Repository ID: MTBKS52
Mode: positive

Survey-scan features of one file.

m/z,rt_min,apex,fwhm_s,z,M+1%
401.155,5.51,1.1e1,4,-,-
761.186,5.53,4.4e1,5,-,-
714.207,5.54,7.8e1,4,-,-
736.221,5.54,4.6e1,5,-,-
111.982,5.54,2.4e1,9,-,-
673.177,5.54,1.7e1,3,-,-
159.965,5.54,1.3e1,7,-,-
609.258,5.55,2.1e1,6,-,-
359.155,5.55,1.8e1,6,-,-
341.132,5.55,1.6e1,5,-,-
801.233,5.56,9.9e1,3,-,-
100.508,5.56,1.6e1,6,-,-
994.264,5.56,9.2e0,5,-,-
272.109,5.56,8.1e0,2,-,-
557.159,5.56,7.8e1,4,-,-
317.258,5.56,3.7e1,4,-,-
182.997,5.56,9.1e0,4,-,-
171.993,5.57,1.8e1,4,-,-
112.018,5.59,2.6e1,6,-,-
130.966,5.60,7.3e1,6,-,-
128.955,5.60,7.2e1,6,-,-
115.967,5.60,1.9e1,7,-,-
662.193,5.61,1.0e1,4,-,-
736.302,5.61,2.2e1,4,-,-
100.512,5.61,1.2e1,6,-,-
141.965,5.64,5.9e1,7,-,-
159.969,5.64,1.1e1,3,-,-
515.137,5.65,1.8e1,4,-,-
799.186,5.66,1.2e1,5,-,-
236.169,5.67,7.9e0,4,-,-
128.952,5.67,6.6e1,7,-,-
331.080,5.67,2.9e1,7,-,-
115.972,5.68,1.6e1,8,-,-
739.190,5.69,3.1e1,4,-,-
110.018,5.69,2.6e1,19,-,-
741.215,5.70,4.7e1,3,-,-
671.184,5.70,2.7e1,5,-,-
589.129,5.70,1.6e1,3,-,-
111.977,5.71,2.1e1,4,-,-
742.194,5.72,2.8e1,5,-,-
114.966,5.72,1.1e1,7,-,-
112.014,5.73,2.5e1,4,-,-
139.985,5.75,1.3e1,5,-,-
100.508,5.76,1.4e1,6,-,-
1052.359,5.77,1.6e1,4,-,-
111.993,5.77,1.4e1,4,-,-
1429.266,5.78,1.1e2,5,-,-
493.121,5.79,3.4e1,4,-,-
171.995,5.79,1.9e1,5,-,-
1058.382,5.79,1.6e1,5,-,-
128.953,5.80,6.5e1,16,-,-
141.964,5.81,7.1e1,4,-,-
115.967,5.82,1.8e1,4,-,-
559.166,5.83,5.8e1,4,-,-
790.135,5.83,1.7e1,4,-,-
754.239,5.83,6.8e1,3,-,-
113.965,5.84,8.5e1,53,-,-
111.019,5.88,6.6e1,25,-,-
1048.749,5.88,2.7e1,3,-,-
1023.370,5.89,1.1e2,4,-,-
775.212,5.89,7.4e1,4,-,-
115.964,5.89,2.2e1,6,-,-
932.398,5.89,2.2e1,5,-,-
983.373,5.89,1.4e1,4,-,-
237.960,5.90,7.2e1,4,-,-
139.040,5.90,6.6e1,4,-,-
121.030,5.90,4.3e1,2,-,-
1052.033,5.90,1.5e1,4,-,-
141.960,5.94,4.5e1,4,-,-
1310.031,5.94,3.1e1,5,-,-
186.962,5.98,5.1e1,11,-,-
1305.215,5.99,2.9e1,6,-,-
685.202,5.99,2.1e1,4,-,-
139.987,5.99,1.8e1,4,-,-
1280.705,5.99,1.2e1,4,-,-
115.970,6.00,2.0e1,7,-,-
1310.929,6.02,1.3e1,5,-,-
631.149,6.03,4.8e1,4,-,-
469.113,6.04,7.3e1,4,-,-
1500.510,6.04,1.1e1,5,-,-
139.984,6.05,2.5e1,3,-,-
1279.356,6.05,1.8e1,3,-,-
186.963,6.08,5.2e1,3,-,-
112.014,6.09,3.8e1,13,-,-
141.962,6.10,5.9e1,11,-,-
100.506,6.11,1.8e1,12,-,-
111.980,6.12,2.8e1,5,-,-
159.963,6.13,1.5e1,3,-,-
241.876,6.13,9.1e0,4,-,-
128.954,6.14,7.7e1,36,-,-
817.227,6.14,3.1e1,6,-,-
865.249,6.14,2.3e1,5,-,-
711.179,6.14,1.8e1,4,-,-
130.968,6.15,8.7e1,35,-,-
115.965,6.15,2.9e1,3,-,-
1310.110,6.15,1.6e1,4,-,-
139.991,6.15,1.4e1,5,-,-
182.976,6.21,1.9e1,4,-,-
143.972,6.21,1.1e1,5,-,-
1465.883,6.21,8.1e0,5,-,-
823.338,6.21,6.4e1,4,-,-
558.159,6.21,6.1e1,4,-,-
110.018,6.21,2.3e1,8,-,-
796.270,6.22,3.2e1,3,-,-
241.888,6.23,1.6e1,3,-,-
113.963,6.24,7.3e1,13,-,-
169.983,6.25,1.7e1,4,-,-
142.963,6.25,9.1e0,6,-,-
156.970,6.26,1.4e1,3,-,-
100.506,6.27,2.1e1,6,-,-
799.306,6.27,8.1e0,3,-,-
689.197,6.27,6.5e1,4,-,-
287.057,6.27,2.8e1,3,-,-
159.962,6.28,1.5e1,9,-,-
179.145,6.30,8.9e1,3,-,-
141.966,6.30,5.9e1,4,-,-
186.955,6.31,4.6e1,5,-,-
100.509,6.31,1.2e1,5,-,-
714.280,6.32,4.3e1,2,-,-
145.933,6.32,1.5e1,5,-,-
112.017,6.34,3.4e1,20,-,-
442.256,6.37,4.5e1,3,-,-
177.056,6.38,7.7e1,5,-,-
765.229,6.38,4.3e1,5,-,-
1539.409,6.39,9.0e1,3,-,-
832.146,6.39,8.3e1,4,-,-
808.216,6.39,7.9e1,4,-,-
113.966,6.41,6.6e1,4,-,-
141.960,6.42,7.0e1,5,-,-
1704.404,6.46,1.2e1,3,-,-
184.984,6.47,1.7e1,4,-,-
110.018,6.48,2.0e1,6,-,-
731.238,6.48,1.9e1,4,-,-
114.971,6.48,1.2e1,11,-,-
186.962,6.50,6.1e1,17,-,-
117.935,6.52,1.3e1,4,-,-
169.983,6.53,2.9e1,6,-,-
128.955,6.54,7.8e1,4,-,-
1137.234,6.54,8.0e0,5,-,-
1461.497,6.54,5.1e1,4,-,-
100.507,6.55,1.6e1,8,-,-
141.963,6.59,7.4e1,17,-,-
112.964,6.59,2.2e1,5,-,-
111.082,6.60,5.1e0,4,-,-
513.303,6.61,1.7e1,5,-,-
315.232,6.62,6.3e1,3,-,-
549.306,6.62,6.0e1,5,-,-
145.934,6.65,1.7e1,5,-,-
182.984,6.65,2.3e1,6,-,-
111.987,6.67,3.2e1,8,-,-
102.092,6.69,8.0e0,3,-,-
128.951,6.72,7.8e1,4,-,-
803.243,6.74,3.5e1,4,-,-
111.982,6.75,2.7e1,5,-,-
186.961,6.76,5.6e1,4,-,-
143.958,6.77,1.6e1,5,-,-
128.953,6.79,8.8e1,38,-,-
979.376,6.79,6.1e0,3,-,-
111.986,6.80,2.9e1,4,-,-
184.991,6.80,1.2e1,4,-,-
1310.331,6.80,8.8e0,4,-,-
113.965,6.82,8.4e1,24,-,-
182.985,6.82,2.1e1,5,-,-
171.998,6.83,2.2e1,6,-,-
159.968,6.83,1.6e1,10,-,-
114.973,6.83,1.1e1,7,-,-
112.964,6.85,1.9e1,8,-,-
815.344,6.85,4.1e0,7,-,-
154.996,6.86,2.8e1,3,-,-
823.516,6.86,3.3e0,2,-,-
112.016,6.88,4.7e1,23,-,-
111.984,6.92,3.3e1,5,-,-
410.189,6.93,1.2e1,3,-,-
145.927,6.93,9.8e0,5,-,-
111.518,6.94,1.2e1,3,-,-
130.969,6.98,9.2e1,36,-,-
652.219,6.98,2.0e1,4,-,-
154.972,6.99,1.7e1,3,-,-
273.176,6.99,1.4e1,5,-,-
111.515,6.99,9.1e0,7,-,-
113.960,7.00,5.7e1,4,-,-
100.506,7.00,2.1e1,10,-,-
131.972,7.00,6.1e0,6,-,-
141.962,7.02,6.0e1,12,-,-
110.019,7.02,3.3e1,11,-,-
125.977,7.03,6.1e0,3,-,-
145.938,7.03,1.9e1,4,-,-
111.982,7.04,3.2e1,5,-,-
100.512,7.05,1.6e1,4,-,-
155.969,7.05,6.1e0,5,-,-
186.963,7.07,5.5e1,13,-,-
110.016,7.07,2.8e1,7,-,-
143.964,7.07,1.7e1,5,-,-
114.973,7.07,1.3e1,5,-,-
112.979,7.07,5.1e0,4,-,-
143.959,7.08,1.8e1,5,-,-
529.132,7.09,3.0e1,5,-,-
171.995,7.09,2.2e1,3,-,-
1469.664,7.09,7.1e0,4,-,-
621.434,7.14,5.0e1,4,-,-
107.085,7.14,3.0e1,6,-,-
167.142,7.14,2.9e1,3,-,-
177.129,7.14,6.9e1,6,-,-
235.175,7.14,5.8e1,6,-,-
487.345,7.14,4.7e1,3,-,-
135.119,7.14,4.0e1,5,-,-
1705.485,7.14,2.7e1,6,-,-
308.079,7.14,2.2e1,4,-,-
1095.490,7.14,2.0e1,4,-,-
117.068,7.14,9.5e0,4,-,-
257.193,7.15,8.8e1,4,-,-
360.273,7.15,7.0e1,7,-,-
594.289,7.15,3.5e1,3,-,-
213.152,7.16,8.5e1,5,-,-
131.082,7.17,8.5e0,2,-,-
111.517,7.18,9.1e0,6,-,-
962.417,7.19,4.7e1,3,-,-
297.226,7.20,4.7e1,6,-,-
1285.727,7.20,1.7e1,6,-,-
603.278,7.21,2.6e1,6,-,-
100.511,7.21,1.8e1,4,-,-
102.505,7.22,4.7e0,6,-,-
113.966,7.25,8.4e1,22,-,-
184.983,7.25,1.9e1,4,-,-
111.528,7.25,1.0e1,4,-,-
141.961,7.27,7.0e1,15,-,-
186.962,7.28,7.2e1,4,-,-
236.928,7.28,9.1e0,3,-,-
660.135,7.28,7.1e0,4,-,-
111.985,7.29,3.1e1,8,-,-
201.011,7.29,1.1e1,7,-,-
241.889,7.31,1.8e1,3,-,-
153.977,7.34,8.4e0,5,-,-
100.508,7.36,2.5e1,11,-,-
139.989,7.36,2.1e1,5,-,-
182.997,7.37,2.0e1,3,-,-
401.175,7.38,3.5e1,4,-,-
110.017,7.38,3.2e1,8,-,-
154.989,7.38,2.6e1,4,-,-
201.022,7.38,7.1e0,6,-,-
112.016,7.39,5.2e1,12,-,-
117.939,7.40,1.0e1,6,-,-
396.231,7.41,3.2e1,3,-,-
114.976,7.41,1.3e1,5,-,-
112.954,7.41,1.2e1,5,-,-
139.027,7.42,8.1e0,4,-,-
114.969,7.42,1.2e1,7,-,-
112.519,7.43,9.1e0,12,-,-
126.952,7.43,6.1e0,3,-,-
131.932,7.45,6.7e0,6,-,-
1469.012,7.47,1.4e1,3,-,-
186.959,7.47,5.8e1,5,-,-
113.011,7.47,1.0e1,4,-,-
126.963,7.47,8.0e0,3,-,-
130.970,7.48,8.4e1,10,-,-
159.969,7.48,1.9e1,8,-,-
114.966,7.48,1.6e1,7,-,-
165.984,7.48,1.1e1,4,-,-
147.119,7.49,8.5e1,4,-,-
112.015,7.49,5.0e1,4,-,-
111.982,7.49,3.6e1,10,-,-
115.965,7.49,2.3e1,5,-,-
166.130,7.49,1.4e1,3,-,-
114.070,7.49,9.1e0,4,-,-
165.131,7.50,1.1e2,6,-,-
113.015,7.50,8.1e0,4,-,-
510.189,7.51,2.2e1,4,-,-
100.513,7.51,2.0e1,3,-,-
241.882,7.51,1.8e1,5,-,-
158.010,7.52,1.2e1,3,-,-
125.089,7.54,1.4e1,4,-,-
100.503,7.54,1.0e1,4,-,-
613.302,7.55,8.4e1,6,-,-
388.171,7.55,3.4e1,7,-,-
667.212,7.55,1.6e1,2,-,-
507.366,7.56,9.0e1,4,-,-
362.293,7.56,5.6e1,5,-,-
179.146,7.56,3.7e1,3,-,-
107.085,7.56,1.5e1,4,-,-
159.116,7.57,7.2e1,6,-,-
112.010,7.57,2.5e1,3,-,-
183.132,7.57,1.2e1,7,-,-
368.137,7.57,8.1e0,4,-,-
177.131,7.58,8.2e1,8,-,-
348.274,7.58,7.0e1,6,-,-
407.178,7.58,1.7e1,6,-,-
364.154,7.58,1.6e1,4,-,-
267.070,7.58,6.0e1,3,-,-
111.084,7.58,1.4e1,3,-,-
186.958,7.59,4.2e1,7,-,-
169.995,7.59,1.7e1,5,-,-
253.079,7.60,2.9e1,4,-,-
817.311,7.60,1.2e1,6,-,-
882.468,7.61,1.2e1,5,-,-
113.961,7.62,5.7e1,4,-,-
139.987,7.62,2.0e1,7,-,-
100.509,7.62,1.7e1,3,-,-
596.317,7.63,4.4e1,5,-,-
159.969,7.63,1.5e1,5,-,-
123.121,7.63,1.3e1,6,-,-
866.367,7.64,1.5e1,4,-,-
135.118,7.65,6.8e1,7,-,-
167.145,7.65,2.9e1,7,-,-
133.104,7.66,7.0e1,7,-,-
105.069,7.66,3.5e1,7,-,-
107.086,7.66,2.8e1,7,-,-
485.234,7.67,1.1e2,3,-,-
180.150,7.67,1.0e2,6,-,-
273.083,7.68,6.5e1,7,-,-
137.135,7.68,6.0e1,6,-,-
749.296,7.68,5.4e1,3,-,-
156.967,7.68,1.1e1,4,-,-
115.071,7.68,9.6e0,4,-,-
237.148,7.69,1.0e2,7,-,-
121.104,7.69,3.6e1,6,-,-
453.256,7.69,2.1e1,6,-,-
524.255,7.69,2.7e1,6,-,-
488.236,7.69,2.3e1,4,-,-
297.097,7.69,1.6e1,4,-,-
184.998,7.69,1.6e1,5,-,-
113.098,7.69,1.2e1,7,-,-
750.306,7.70,3.1e1,6,-,-
501.183,7.70,1.3e1,4,-,-
135.119,7.71,4.3e1,4,-,-
186.963,7.71,3.6e1,4,-,-
162.139,7.72,8.7e1,7,-,-
100.508,7.76,1.6e1,3,-,-
111.983,7.77,3.6e1,11,-,-
171.997,7.78,2.4e1,10,-,-
130.967,7.79,7.9e1,15,-,-
128.954,7.79,7.7e1,20,-,-
139.991,7.81,3.1e1,13,-,-
110.018,7.82,3.7e1,7,-,-
149.959,7.83,8.1e0,5,-,-
100.017,7.84,6.1e0,4,-,-
149.027,7.84,5.1e0,4,-,-
114.966,7.87,1.6e1,6,-,-
129.962,7.87,9.1e0,4,-,-
275.885,7.87,7.1e0,3,-,-
487.218,7.88,1.9e1,4,-,-
130.970,7.89,8.4e1,7,-,-
602.345,7.89,5.3e1,4,1,53
608.298,7.90,4.2e1,6,-,-
113.021,7.90,8.6e0,4,-,-
531.291,7.91,9.5e1,9,-,-
111.521,7.91,1.7e1,10,-,-
531.303,7.91,9.4e1,10,-,-
680.269,7.92,3.5e1,7,-,-
101.069,7.92,8.1e0,5,-,-
505.274,7.93,4.1e1,5,-,-
102.088,7.93,1.1e1,4,-,-
697.250,7.93,7.9e0,5,-,-
141.963,7.94,7.8e1,8,-,-
568.311,7.94,6.8e1,9,-,-
140.993,7.94,1.1e1,3,-,-
513.289,7.95,5.4e1,7,-,-
154.997,7.95,3.5e1,4,-,-
641.238,7.95,3.2e1,4,-,-
112.520,7.95,9.5e0,4,-,-
639.243,7.96,9.9e1,6,-,-
111.983,7.96,3.6e1,7,-,-
532.290,7.98,4.3e1,4,-,-
617.211,7.99,1.3e1,4,-,-
182.977,8.00,2.8e1,5,-,-
143.965,8.00,2.3e1,2,-,-
642.217,8.00,1.2e1,5,-,-
637.214,8.01,2.1e1,3,-,-
112.962,8.01,1.8e1,5,-,-
738.167,8.01,1.2e1,7,-,-
171.155,8.03,6.9e0,4,-,-
141.966,8.05,8.1e1,6,-,-
112.015,8.05,6.7e1,20,-,-
223.989,8.05,8.1e0,5,-,-
130.968,8.07,9.6e1,14,-,-
139.989,8.07,2.7e1,9,-,-
100.509,8.07,2.7e1,11,-,-
144.990,8.07,5.9e0,4,-,-
169.986,8.08,2.8e1,6,-,-
113.011,8.08,1.1e1,4,-,-
127.967,8.09,9.1e0,8,-,-
228.184,8.09,6.1e0,2,-,-
117.960,8.11,1.5e1,4,-,-
110.019,8.12,3.8e1,11,-,-
149.025,8.12,2.2e1,9,-,-
186.962,8.13,8.1e1,4,-,-
160.984,8.13,4.1e0,5,-,-
145.929,8.14,1.0e1,8,-,-
125.964,8.14,5.6e0,5,-,-
1465.433,8.15,5.1e0,4,-,-
159.963,8.16,2.3e1,4,-,-
126.954,8.16,1.1e1,4,-,-
140.953,8.17,6.1e0,3,-,-
113.965,8.19,9.9e1,99,-,-
137.978,8.20,1.3e1,6,-,-
101.504,8.20,6.1e0,4,-,-
141.965,8.21,9.1e1,6,-,-
110.522,8.23,8.1e0,4,-,-
155.989,8.23,5.7e0,4,-,-
167.978,8.23,4.1e0,5,-,-
1705.013,8.24,1.4e1,4,-,-
